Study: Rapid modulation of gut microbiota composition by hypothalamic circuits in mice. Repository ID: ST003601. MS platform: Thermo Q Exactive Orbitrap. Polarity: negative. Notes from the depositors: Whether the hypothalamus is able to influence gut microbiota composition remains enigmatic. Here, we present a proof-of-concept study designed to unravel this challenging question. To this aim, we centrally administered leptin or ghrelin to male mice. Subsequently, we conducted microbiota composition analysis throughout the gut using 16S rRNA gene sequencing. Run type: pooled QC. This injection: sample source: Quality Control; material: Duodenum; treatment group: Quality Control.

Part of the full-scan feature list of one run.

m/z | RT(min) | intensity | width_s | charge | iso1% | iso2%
187.8617 | 13.26 | 6.3e4 | 23 | - | - | -
162.8401 | 13.26 | 4.8e4 | 16 | - | - | -
107.9951 | 13.26 | 4.7e4 | 65 | - | - | -
114.0208 | 13.26 | 4.6e4 | 106 | - | - | -
153.0316 | 13.26 | 4.1e4 | 36 | - | - | -
148.9713 | 13.26 | 3.6e4 | 16 | - | - | -
158.9920 | 13.26 | 3.4e4 | 39 | - | - | -
163.0412 | 13.26 | 3.2e4 | 39 | - | - | -
125.0368 | 13.26 | 3.0e4 | 45 | - | - | -
267.1459 | 13.31 | 4.9e5 | 13 | - | - | -
165.0414 | 13.31 | 1.4e5 | 97 | - | - | -
96.0099 | 13.31 | 7.6e4 | 87 | - | - | -
317.1103 | 13.31 | 7.0e4 | 16 | - | - | -
371.2666 | 13.31 | 6.6e4 | 48 | - | - | -
236.0050 | 13.31 | 5.6e4 | 26 | - | - | -
126.0210 | 13.31 | 5.6e4 | 344 | - | - | -
235.9264 | 13.31 | 5.4e4 | 55 | - | - | -
192.0344 | 13.31 | 3.2e4 | 29 | - | - | -
239.0776 | 13.31 | 3.0e4 | 32 | - | - | -
160.0414 | 13.31 | 2.7e4 | 29 | - | - | -
119.0361 | 13.36 | 1.1e5 | 19 | - | - | -
133.0210 | 13.36 | 1.1e5 | 48 | - | - | -
142.0520 | 13.36 | 9.1e4 | 39 | - | - | -
173.0940 | 13.36 | 4.5e4 | 74 | - | - | -
173.0830 | 13.36 | 4.0e4 | 35 | - | - | -
174.0417 | 13.36 | 3.4e4 | 26 | - | - | -
118.0239 | 13.36 | 2.8e4 | 29 | - | - | -
244.9856 | 13.36 | 2.3e4 | 22 | - | - | -
354.0727 | 13.42 | 1.9e5 | 19 | - | - | -
126.0321 | 13.42 | 1.5e5 | 434 | - | - | -
91.0199 | 13.42 | 7.0e4 | 45 | - | - | -
108.0135 | 13.42 | 5.4e4 | 45 | - | - | -
816.3088 | 13.47 | 1.8e5 | 13 | - | - | -
333.0593 | 13.47 | 1.4e5 | 22 | - | - | -
78.9581 | 13.47 | 1.1e5 | 13 | - | - | -
255.0097 | 13.47 | 7.0e4 | 13 | - | - | -
295.2278 | 13.47 | 3.9e4 | 122 | - | - | -
273.0200 | 13.52 | 4.9e5 | 16 | - | - | -
386.0333 | 13.52 | 4.5e5 | 13 | - | - | -
370.0886 | 13.52 | 3.9e5 | 22 | - | - | -
